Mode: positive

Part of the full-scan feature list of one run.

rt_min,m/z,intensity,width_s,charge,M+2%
8.60,166.105,8.0e3,35,-,-
8.60,236.070,6.5e3,5,-,-
8.66,804.548,1.8e4,8,1,-
8.66,261.130,9.3e3,17,-,-
8.67,459.301,9.5e3,3,1,-
8.67,550.627,7.4e3,5,1,8
8.67,234.040,2.1e4,148,-,-
8.73,220.026,5.7e3,3,-,-
8.81,220.026,5.6e3,3,-,-
8.84,229.142,7.5e3,7,-,-
8.84,312.324,1.4e4,4,1,3
8.85,166.105,7.3e3,8,-,-
8.86,441.297,9.8e3,7,1,-
8.86,229.139,7.1e3,2,-,-
8.86,220.026,5.5e3,3,1,-
8.87,419.316,5.1e3,5,1,-
8.91,520.509,1.8e4,8,1,8
8.92,560.500,1.2e4,8,-,-
8.95,166.107,7.1e3,4,-,-
8.97,220.026,5.2e3,5,-,-
8.98,229.142,6.2e3,3,-,-
9.00,209.203,2.1e4,2,-,-
9.00,332.335,1.8e4,3,-,-
9.00,212.069,8.7e3,2,-,-
9.01,147.931,2.1e4,61,-,-
9.01,229.139,7.3e3,2,-,-
9.02,166.105,7.3e3,21,-,-
9.06,149.931,1.9e4,65,1,-
9.13,229.139,6.7e3,22,-,-
9.15,758.566,1.0e4,32,1,-
9.21,780.548,5.3e3,44,-,-
9.35,220.023,5.2e3,8,-,-
9.36,166.106,6.0e3,3,-,-
9.50,284.297,2.2e4,3,-,-
9.50,332.334,1.8e4,2,-,-
9.50,310.312,1.1e4,3,-,-
9.50,167.995,7.4e3,3,-,-
9.50,318.930,5.7e3,2,-,-
9.51,220.023,5.1e3,17,-,-
9.55,166.105,7.3e3,14,-,-
9.55,532.390,6.4e3,2,-,-
9.55,553.389,1.4e4,4,1,12
9.56,531.405,8.1e3,4,-,-
9.58,532.383,6.3e3,25,-,-
9.89,416.363,5.5e3,5,1,-
9.93,166.105,7.3e3,20,-,-
9.94,217.104,1.1e4,87,-,-
9.97,229.142,7.7e3,3,-,-
10.00,279.094,4.0e4,1,1,-
10.00,393.211,9.3e3,3,-,-
10.00,338.344,9.2e3,2,-,-
10.00,141.000,7.1e3,2,-,-
10.00,346.255,5.8e3,4,-,-
10.00,167.993,5.2e3,2,-,-
10.01,359.239,5.6e3,16,1,-
10.01,166.106,7.2e3,10,-,-
10.01,532.382,6.1e3,11,-,-
10.08,220.023,5.5e3,43,-,-
10.09,722.551,5.0e3,7,1,12
10.11,236.070,5.2e3,6,-,-
10.16,558.484,8.7e3,5,1,-
10.16,261.130,1.0e4,97,-,-
10.16,518.493,5.7e3,5,1,-
10.20,123.091,1.3e4,146,-,-
10.21,429.373,5.0e4,5,-,-
10.21,532.381,6.5e3,8,-,-
10.21,430.378,2.5e4,6,1,-
10.25,109.075,6.2e3,171,-,-
10.47,220.026,5.6e3,3,-,-
10.48,147.930,1.0e4,36,-,-
10.50,138.102,8.5e3,144,-,-
10.50,216.921,1.3e4,2,-,-
10.50,141.000,8.1e3,2,-,-
10.50,316.933,7.0e3,3,-,-
10.50,280.097,5.2e3,2,-,-
10.51,111.091,1.3e4,110,1,-
10.51,150.102,6.8e3,16,-,-
10.52,97.076,7.2e3,6,-,-
10.52,724.563,5.3e3,5,-,-
10.56,102.127,2.6e4,6,1,-
10.57,437.191,6.9e3,5,-,-
10.58,147.103,3.2e4,1,-,-
10.58,149.931,1.1e4,2,-,-
10.58,185.114,8.8e3,4,-,-
10.58,326.875,6.3e3,3,-,-
10.58,581.367,6.6e4,2,1,-
10.58,449.288,6.6e4,3,1,-
10.58,413.266,5.6e4,2,1,3
10.58,405.261,4.8e4,3,1,-
10.58,625.391,4.2e4,2,1,-
10.58,158.963,3.0e4,3,-,-
10.58,669.416,2.5e4,2,1,-
10.58,118.122,2.2e4,5,1,-
10.58,106.059,2.1e4,1,-,-
10.58,361.235,2.1e4,3,-,-
10.58,359.239,1.5e4,3,1,-
10.58,121.965,1.1e4,2,-,-
10.58,713.443,1.1e4,2,-,-
10.58,667.527,9.6e3,2,1,-
10.58,693.539,8.7e3,4,1,-
10.58,301.073,7.6e3,3,1,-
10.58,425.214,7.0e3,2,1,-
10.58,881.751,6.9e3,3,1,-
10.58,447.901,5.7e3,2,-,-
10.58,441.298,5.7e3,2,-,-
10.59,165.112,3.3e4,2,-,-
10.59,217.104,1.4e4,4,-,-
10.59,148.086,1.3e4,2,-,-
10.59,900.562,9.9e3,2,-,-
10.59,532.383,7.5e3,4,-,-
10.59,620.434,7.1e3,2,-,-
10.59,189.113,6.9e3,7,-,-
10.59,162.101,5.6e3,15,-,-
10.59,207.122,5.3e3,2,-,-
10.59,824.549,6.4e4,2,-,-
10.59,349.184,6.1e4,2,1,-
10.59,230.141,5.9e4,2,-,-
10.59,822.529,4.1e4,3,1,-
10.59,261.130,4.1e4,2,1,-
10.59,854.564,3.6e4,2,1,33
10.59,305.155,3.5e4,2,-,-
10.59,896.538,2.5e4,2,1,-
10.59,437.234,1.6e4,2,-,-
10.59,901.569,1.2e4,1,-,-
10.59,797.512,1.1e4,2,-,-
10.59,846.528,1.0e4,2,-,-
10.59,880.579,9.4e3,1,-,-
10.59,922.550,8.1e3,1,-,-
10.60,778.538,4.8e4,2,1,-
10.60,830.560,3.9e4,2,1,-
10.60,728.524,3.2e4,2,1,74
10.60,816.590,2.4e4,2,-,-
10.60,723.493,2.2e4,2,-,-
10.60,802.534,2.2e4,1,-,-
10.60,826.558,2.2e4,2,-,-
10.60,822.515,2.0e4,3,-,-
10.60,666.482,1.7e4,1,-,-
10.60,818.587,1.6e4,2,-,-
10.60,309.088,1.0e4,2,-,-
10.60,860.613,9.3e3,2,-,-
10.60,544.336,9.1e3,2,-,-
10.60,721.471,8.2e3,2,-,-
10.60,709.578,7.7e3,2,-,-
10.60,884.593,7.3e3,1,-,-
10.60,859.611,5.8e3,2,-,-
10.60,794.596,6.9e4,2,1,-
10.60,239.966,6.3e4,2,-,-
10.60,413.782,6.2e4,3,2,-
10.60,344.873,5.7e4,1,-,-
10.60,836.610,5.1e4,2,1,26
10.60,770.607,4.7e4,2,1,-
10.60,232.927,4.4e4,1,-,-
10.60,844.531,4.0e4,2,-,-
10.60,792.563,3.8e4,1,-,-
10.60,474.830,3.6e4,1,-,-
10.60,198.939,3.4e4,2,-,-
10.60,751.049,3.1e4,1,1,-
10.60,742.558,2.4e4,2,-,-
10.60,791.560,2.3e4,2,2,-
10.60,410.761,2.2e4,2,2,-
10.60,750.534,2.1e4,2,-,-
10.60,385.899,2.1e4,1,-,-
10.60,780.057,2.0e4,1,-,-
10.60,816.578,1.9e4,3,1,-
10.60,494.809,1.9e4,1,-,-
10.60,751.536,1.9e4,1,-,-
10.60,764.547,1.9e4,2,1,-
10.60,870.543,1.7e4,1,-,-
10.60,764.055,1.6e4,2,-,-
10.60,257.939,1.6e4,2,-,-
10.60,328.899,1.6e4,1,-,-
10.60,858.593,1.4e4,2,-,-
10.60,776.552,1.4e4,2,1,-
10.60,216.950,1.1e4,2,-,-
10.60,336.220,1.1e4,2,-,-
10.60,772.056,1.1e4,1,-,-
10.60,223.990,9.9e3,4,-,-
10.60,766.053,9.0e3,1,-,-
10.60,803.516,6.7e3,2,-,-
10.60,773.501,6.1e3,2,-,-
10.60,866.509,5.5e3,2,-,-
10.60,364.754,5.0e3,2,-,-
10.61,772.612,7.1e4,2,1,92
10.61,504.343,7.1e4,2,1,-
10.61,506.358,5.9e4,2,1,-
10.61,706.539,5.8e4,2,1,-
10.61,184.072,5.4e4,2,-,-
10.61,814.634,5.3e4,2,-,-
10.61,745.592,5.1e4,2,-,-
10.61,411.769,5.0e4,2,2,-
10.61,391.774,4.9e4,2,2,-
10.61,424.778,4.1e4,2,2,-
10.61,464.748,3.7e4,2,2,-
10.61,689.555,3.5e4,2,1,-
10.61,392.779,3.5e4,1,2,-
10.61,702.543,3.3e4,2,-,-
10.61,321.209,3.2e4,2,-,-
10.61,385.753,2.9e4,2,2,-
10.61,319.193,2.9e4,2,-,-
10.61,763.602,2.7e4,2,-,-
10.61,720.576,2.6e4,2,-,-
10.61,718.576,2.5e4,2,-,-
10.61,380.266,2.5e4,2,2,-
10.61,502.327,2.4e4,2,1,-
10.61,426.318,2.3e4,2,2,-
10.61,364.257,2.0e4,2,-,-
10.61,404.783,1.9e4,2,2,-
10.61,422.762,1.8e4,2,2,-
10.61,386.761,1.8e4,2,2,-
10.61,403.770,1.7e4,2,-,-
10.61,731.596,1.7e4,2,-,-
10.61,383.786,1.6e4,2,2,-
10.61,797.622,1.4e4,2,-,-
10.61,143.981,1.4e4,2,-,-
10.61,594.481,1.4e4,2,-,-
10.61,463.745,1.4e4,2,-,-
10.61,476.309,1.3e4,3,-,-
10.61,370.748,1.2e4,2,-,-
10.61,331.842,1.2e4,2,-,-
10.61,605.553,1.2e4,3,1,-
10.61,805.077,1.1e4,1,-,-
10.61,401.270,1.1e4,1,-,-
10.61,406.285,1.0e4,2,-,-
10.61,806.080,9.8e3,1,-,-
10.61,522.353,9.5e3,2,-,-
10.61,395.757,9.5e3,2,-,-
10.61,575.503,9.4e3,3,-,-
10.61,794.072,9.3e3,1,-,-
10.61,384.787,9.1e3,2,-,-
10.61,381.744,8.6e3,2,-,-
10.61,736.586,7.9e3,2,-,-
10.61,345.211,7.6e3,2,-,-
10.61,423.767,7.5e3,2,-,-
10.61,822.637,7.5e3,2,-,-
10.61,701.551,7.1e3,2,-,-
10.61,476.749,7.0e3,1,-,-
10.61,548.406,6.4e3,2,-,-
10.61,532.377,6.4e3,2,-,-
10.61,464.347,6.2e3,2,-,-
10.61,475.216,6.2e3,2,-,-
10.61,492.343,5.6e3,2,-,-
10.61,230.889,6.0e4,2,-,-
10.61,98.961,4.8e4,3,-,-
10.61,343.285,2.6e4,2,-,-
10.61,603.533,2.4e4,3,1,-
10.61,100.956,2.0e4,3,-,-
10.61,379.252,1.5e4,3,2,-
10.61,248.900,1.3e4,1,-,-
10.61,421.225,1.1e4,3,-,-
10.61,299.886,1.1e4,3,-,-
10.61,472.738,1.0e4,2,-,-
10.61,490.813,9.0e3,2,-,-
10.61,422.228,8.3e3,2,-,-
10.61,385.283,7.6e3,2,-,-
10.61,625.513,6.4e3,3,-,-
10.61,599.499,5.4e3,3,-,-
10.62,271.916,6.1e4,2,-,-
10.62,247.891,2.5e4,3,-,-
10.62,627.535,1.7e4,3,1,-
10.62,577.515,1.6e4,3,1,-
10.62,287.889,1.6e4,2,-,-
10.62,407.756,1.5e4,3,2,-
10.62,347.817,1.1e4,9,-,-
10.62,601.517,7.9e3,3,-,-
10.62,463.257,7.7e3,3,-,-
10.62,407.252,6.3e3,2,-,-
10.62,165.987,3.5e4,4,-,-
10.62,163.989,2.9e4,2,-,-
10.62,167.986,9.5e3,3,-,-
10.62,108.961,6.3e3,6,-,-
10.63,96.961,5.5e4,6,-,-
10.63,124.956,1.8e4,3,-,-
10.63,258.887,1.3e4,29,-,-
10.63,299.891,1.1e4,3,-,-
10.63,186.955,9.1e3,8,-,-
10.63,945.400,8.9e3,1,-,-
10.63,238.943,8.4e3,4,-,-
10.63,173.928,5.2e3,13,-,-
10.63,217.104,5.1e3,2,-,-
10.63,944.404,5.0e3,1,-,-
10.63,241.884,3.0e4,3,-,-
10.63,174.954,2.5e4,3,-,-
10.63,225.911,2.5e4,3,-,-
10.63,90.507,2.4e4,5,-,-
10.63,369.351,2.2e4,4,-,-
10.63,247.167,1.8e4,5,1,-
10.63,133.927,1.3e4,3,-,-
10.63,126.971,1.2e4,3,-,-
10.63,91.505,1.0e4,6,-,-
10.63,197.915,8.0e3,3,-,-
10.63,279.092,6.8e3,37,-,-
10.63,243.919,5.9e3,4,-,-
10.63,237.862,5.5e3,2,-,-
10.64,124.086,5.8e4,5,-,-
10.64,172.957,5.3e4,3,-,-
10.64,230.138,4.0e4,3,1,-
10.64,131.928,3.0e4,3,-,-
10.64,115.963,1.7e4,6,-,-
10.64,99.512,9.1e3,5,-,-
10.64,165.112,9.1e3,5,-,-
10.64,176.952,7.5e3,1,-,-
10.64,149.081,6.9e3,5,-,-
10.64,231.904,6.1e3,4,-,-
10.64,266.935,5.6e3,3,-,-
10.64,201.974,5.1e3,4,-,-
10.64,142.976,4.2e4,9,-,-
10.64,184.002,1.6e4,10,-,-
10.64,68.993,1.2e4,16,-,-
10.64,125.081,1.1e4,7,-,-
10.64,278.891,1.1e4,5,-,-
10.64,163.098,9.8e3,8,-,-
10.64,98.512,8.8e3,20,-,-
10.64,303.884,8.0e3,8,-,-
10.64,156.985,7.1e3,5,-,-
10.64,127.967,7.0e3,4,-,-
10.64,117.959,5.2e3,6,-,-
10.64,101.950,5.2e3,7,-,-
10.65,111.983,1.7e4,16,-,-
10.66,89.507,4.6e4,17,-,-
10.66,247.894,1.8e4,2,-,-
10.66,159.968,7.4e3,2,-,-
10.66,118.065,1.3e4,10,1,-
10.66,61.008,8.5e3,9,-,-
10.66,149.955,6.5e3,7,-,-
10.67,169.977,3.0e4,26,-,-
10.67,81.520,2.7e4,9,-,-
10.67,275.888,1.5e4,9,-,-
10.67,176.971,7.3e3,16,-,-
10.68,219.899,3.0e4,8,-,-
10.68,392.815,1.1e4,7,1,-
10.69,112.955,2.3e4,13,-,-
10.69,272.936,7.7e3,4,-,-
10.69,82.014,7.2e3,16,-,-
10.69,244.946,5.0e3,12,-,-
10.69,123.040,1.6e4,15,-,-
10.69,156.041,6.8e3,10,-,-
10.70,260.925,2.1e4,11,-,-
10.70,236.939,9.7e3,24,-,-
10.71,167.013,2.2e4,16,-,-
10.71,297.875,8.2e3,9,-,-
10.71,171.992,1.5e4,20,-,-
10.71,272.933,7.7e3,12,-,-
10.72,237.907,6.4e3,9,-,-
10.72,97.992,6.5e4,15,-,-
10.72,231.907,5.5e3,5,-,-
10.73,208.943,2.7e4,16,-,-
10.77,302.926,6.8e3,18,-,-
10.77,148.976,6.1e3,16,-,-
10.78,165.982,5.9e3,22,-,-
10.81,259.895,5.1e3,1,-,-
10.82,177.950,1.2e4,51,-,-
10.85,218.974,1.2e4,26,-,-
10.89,318.898,8.1e3,26,-,-
10.89,260.925,6.6e3,7,-,-
10.91,276.895,9.0e3,23,-,-
10.92,334.870,6.0e3,24,-,-
10.93,154.990,6.8e4,38,-,-
10.95,111.970,1.1e4,12,-,-
10.95,259.892,8.5e3,10,-,-
10.96,145.956,5.2e3,36,-,-
10.96,234.946,7.3e3,12,1,-
11.00,298.044,7.0e4,1,-,-
11.00,88.952,2.0e4,2,-,-
11.00,338.343,1.3e4,3,-,-
11.00,77.038,1.0e4,1,-,-
11.00,350.834,8.5e3,2,-,-
11.00,131.084,8.3e3,2,-,-
11.00,88.021,8.1e3,2,-,-
11.00,368.847,6.8e3,1,-,-
11.01,182.985,4.5e4,26,-,-
11.01,200.996,1.2e4,35,-,-
11.01,259.895,7.9e3,10,-,-
11.01,307.905,5.2e3,74,-,-
11.01,287.888,1.9e4,25,-,-
11.03,276.895,8.0e3,4,-,-
11.04,236.942,7.1e3,1,-,-
11.05,142.967,1.2e4,6,-,-
11.08,236.939,7.6e3,15,-,-
11.09,234.946,5.6e3,5,-,-
11.09,111.969,9.8e3,19,-,-
11.15,97.968,1.8e4,4,-,-
11.15,236.073,2.3e4,3,1,-
11.20,259.895,5.6e3,14,-,-
11.23,276.899,5.1e3,7,-,-
11.24,279.096,5.2e3,2,-,-
11.30,236.070,3.0e4,17,-,-
11.32,236.942,6.7e3,4,-,-
11.38,273.955,1.1e4,3,-,-
11.38,236.939,6.9e3,21,-,-
11.40,236.942,6.5e3,3,-,-
11.48,273.951,1.2e4,14,-,-
11.50,316.054,3.6e4,1,1,2
11.50,241.981,3.5e4,2,-,-
11.50,88.952,2.1e4,1,-,-
11.50,198.940,1.6e4,1,-,-
11.50,100.113,1.3e4,1,-,-
11.50,188.919,1.2e4,2,-,-
11.50,350.834,1.0e4,2,-,-
11.50,231.909,9.5e3,2,-,-
11.50,280.098,7.0e3,1,-,-
